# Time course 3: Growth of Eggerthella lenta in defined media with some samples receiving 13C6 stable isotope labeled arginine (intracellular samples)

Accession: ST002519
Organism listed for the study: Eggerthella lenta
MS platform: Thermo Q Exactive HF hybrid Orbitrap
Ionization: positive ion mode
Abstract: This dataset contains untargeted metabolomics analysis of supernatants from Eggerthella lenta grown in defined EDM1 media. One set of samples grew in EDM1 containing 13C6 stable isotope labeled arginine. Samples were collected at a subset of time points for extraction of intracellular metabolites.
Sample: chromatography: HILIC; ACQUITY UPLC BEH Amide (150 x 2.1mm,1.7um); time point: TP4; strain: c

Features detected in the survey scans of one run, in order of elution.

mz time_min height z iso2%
76.0945 9.44 4.8e4 - -
214.1468 9.45 3.7e5 - -
214.1125 9.45 3.1e5 - -
186.1494 9.45 9.1e4 - -
134.1111 9.45 6.7e4 - -
214.0706 9.46 4.1e5 - -
196.2201 9.46 7.9e4 - -
112.0870 9.46 5.7e4 - -
104.9050 9.46 4.9e4 - -
459.2483 9.47 1.9e5 - -
117.1038 9.47 1.9e5 - -
102.0914 9.47 8.9e4 - -
540.3313 9.47 8.7e4 - -
99.0554 9.47 3.8e4 - -
120.0810 9.48 3.4e5 - -
150.0585 9.48 2.3e5 - -
301.0984 9.49 2.4e5 - -
89.0896 9.49 1.0e5 - -
431.0133 9.49 8.5e4 - -
132.1149 9.49 6.4e4 - -
158.0812 9.50 5.5e4 - -
105.9540 9.50 3.9e4 - -
214.9767 9.51 1.4e5 - -
100.0781 9.51 5.6e4 - -
111.0748 9.51 4.6e4 - -
179.1240 9.52 6.6e4 - -
291.9072 9.52 6.0e4 - -
138.9956 9.52 4.8e4 - -
169.0948 9.53 2.7e5 - -
129.1024 9.53 2.4e5 - -
182.1231 9.53 1.2e5 - -
106.0864 9.53 1.0e5 - -
134.0813 9.53 1.0e5 - -
153.1331 9.53 9.6e4 - -
95.0605 9.53 4.4e4 - -
121.9664 9.53 4.0e4 - -
61.0399 9.54 1.5e5 - -
148.1099 9.54 8.0e4 - -
122.0813 9.54 6.6e4 - -
101.1074 9.54 6.3e4 - -
200.0740 9.54 5.5e4 - -
60.0640 9.54 5.1e4 - -
214.9718 9.55 1.8e5 - -
214.0603 9.55 1.2e5 - -
121.0772 9.55 6.5e4 - -
146.0272 9.55 5.6e4 - -
145.1704 9.55 4.7e4 - -
195.1226 9.55 4.6e4 - -
88.0758 9.57 2.0e5 - -
215.1048 9.57 1.2e5 - -
97.0762 9.57 9.7e4 - -
214.0548 9.57 8.8e4 - -
155.0790 9.57 3.7e4 - -
140.1183 9.58 5.3e5 - -
102.0930 9.58 4.2e5 - -
122.0845 9.58 3.1e5 - -
123.0918 9.58 3.0e5 - -
139.1210 9.58 1.9e5 - -
136.1075 9.58 1.6e5 - -
493.1569 9.58 1.2e5 - -
395.1799 9.58 1.1e5 - -
73.0753 9.58 1.1e5 - -
427.1173 9.58 1.1e5 - -
103.0770 9.58 1.0e5 - -
238.0386 9.58 9.9e4 - -
138.5711 9.58 8.3e4 - -
137.6593 9.58 8.1e4 - -
197.1678 9.58 7.8e4 - -
331.1408 9.58 7.0e4 - -
628.8853 9.58 4.9e4 - -
120.7130 9.58 4.3e4 - -
343.2123 9.58 4.3e4 - -
214.1055 9.59 5.1e5 - -
270.2039 9.59 2.3e5 - -
134.0943 9.59 8.9e4 - -
329.1401 9.59 7.6e4 - -
140.1080 9.59 7.2e4 - -
113.1074 9.59 5.3e4 - -
220.1706 9.59 5.1e4 - -
96.0526 9.59 4.0e4 - -
117.0674 9.59 3.8e4 - -
429.1181 9.60 4.2e4 - -
90.0551 9.61 5.3e5 - -
160.0961 9.61 4.2e5 - -
131.1181 9.61 2.5e5 - -
179.1238 9.61 7.2e4 - -
290.0104 9.61 6.2e4 - -
378.0319 9.61 5.2e4 - -
672.4098 9.61 4.6e4 - -
89.1073 9.61 3.8e4 - -
258.0730 9.62 6.8e4 - -
240.0391 9.62 6.0e4 - -
138.1277 9.62 4.1e4 - -
70.0653 9.64 3.9e5 - -
214.1403 9.64 7.4e4 - -
197.1340 9.64 7.0e4 - -
214.2115 9.64 6.2e4 - -
116.1071 9.64 4.9e4 - -
206.0668 9.64 3.9e4 - -
282.0578 9.65 1.9e5 - -
214.1191 9.65 1.2e5 - -
125.0711 9.65 9.1e4 - -
387.9875 9.65 6.5e4 - -
195.1227 9.65 5.8e4 - -
240.1458 9.65 5.5e4 - -
280.0555 9.65 4.2e4 - -
154.0445 9.65 3.8e4 - -
292.0110 9.66 8.8e4 - -
196.1189 9.66 6.7e4 - -
134.0813 9.66 6.0e4 - -
209.0923 9.66 5.5e4 - -
228.2322 9.66 4.6e4 - -
165.0965 9.66 4.2e4 - -
143.9592 9.67 2.7e5 - -
196.1803 9.67 1.8e5 - -
214.0279 9.67 1.2e5 - -
103.9556 9.67 7.7e4 - -
98.9614 9.67 7.4e4 - -
106.0500 9.67 6.5e4 - -
198.1945 9.67 6.1e4 - -
114.9564 9.67 5.1e4 - -
584.8598 9.67 4.4e4 - -
139.9881 9.68 2.4e5 - -
140.9959 9.68 1.7e5 - -
145.9547 9.68 1.2e5 - -
141.9836 9.68 1.1e5 - -
389.9881 9.68 6.2e4 - -
78.0422 9.68 5.9e4 - -
142.9914 9.68 5.3e4 - -
650.3965 9.68 5.2e4 - -
73.0761 9.68 4.9e4 - -
188.9791 9.68 4.5e4 - -
116.9720 9.69 7.2e4 - -
236.9568 9.70 1.1e5 - -
214.0603 9.70 1.1e5 - -
161.9698 9.70 7.4e4 - -
198.1962 9.71 6.8e4 - -
182.1905 9.71 5.3e4 - -
87.0918 9.72 2.4e5 - -
214.1226 9.72 8.1e4 - -
350.8581 9.72 5.0e4 - -
293.9078 9.73 9.0e4 - -
196.1207 9.73 5.5e4 - -
196.1526 9.73 5.3e4 - -
606.8723 9.73 4.9e4 - -
200.1642 9.73 4.0e4 - -
88.0758 9.74 2.1e5 - -
198.1769 9.75 2.2e5 - -
196.1595 9.75 2.0e5 - -
216.0808 9.75 1.1e5 - -
518.3182 9.75 4.6e4 - -
198.1813 9.76 1.6e5 - -
61.0399 9.76 1.5e5 - -
562.3438 9.76 7.3e4 - -
106.0499 9.76 5.5e4 - -
87.0918 9.77 2.5e5 - -
105.0449 9.77 2.2e5 - -
197.1678 9.77 9.8e4 - -
119.0856 9.77 6.7e4 - -
158.0194 9.77 5.3e4 - -
150.1128 9.77 5.0e4 - -
100.0774 9.77 4.6e4 - -
262.9077 9.77 4.3e4 - -
195.9314 9.77 3.8e4 - -
213.2073 9.79 8.6e4 - -
214.9779 9.79 7.0e4 - -
60.0446 9.81 4.3e5 - -
64.0160 9.81 5.2e4 - -
214.0444 9.81 4.2e4 - -
144.9570 9.81 3.9e4 - -
214.0399 9.81 5.7e4 - -
196.1872 9.81 4.6e4 - -
272.8632 9.81 4.4e4 - -
313.8890 9.81 3.8e4 - -
291.9069 9.83 1.6e5 - -
348.8579 9.83 9.3e4 - -
142.9482 9.84 1.6e5 - -
159.9694 9.84 1.4e5 - -
193.9298 9.84 1.2e5 - -
103.9557 9.84 1.1e5 - -
370.8402 9.84 8.2e4 - -
192.1019 9.84 5.4e4 - -
215.0773 9.84 5.0e4 - -
214.3111 9.84 4.9e4 - -
214.0314 9.85 3.8e5 - -
214.1506 9.85 2.4e5 - -
61.0399 9.85 1.9e5 - -
214.0285 9.87 1.4e5 - -
220.8915 9.87 4.5e4 - -
157.0837 9.88 6.8e4 - -
127.0728 9.88 5.0e4 - -
87.0918 9.89 2.2e5 - -
196.1796 9.89 1.6e5 - -
215.1053 9.89 1.3e5 - -
197.1680 9.89 1.0e5 - -
196.2200 9.89 6.7e4 - -
158.0349 9.89 5.9e4 - -
490.9054 9.89 5.4e4 - -
183.9890 9.89 3.7e4 - -
60.0446 9.90 4.4e5 - -
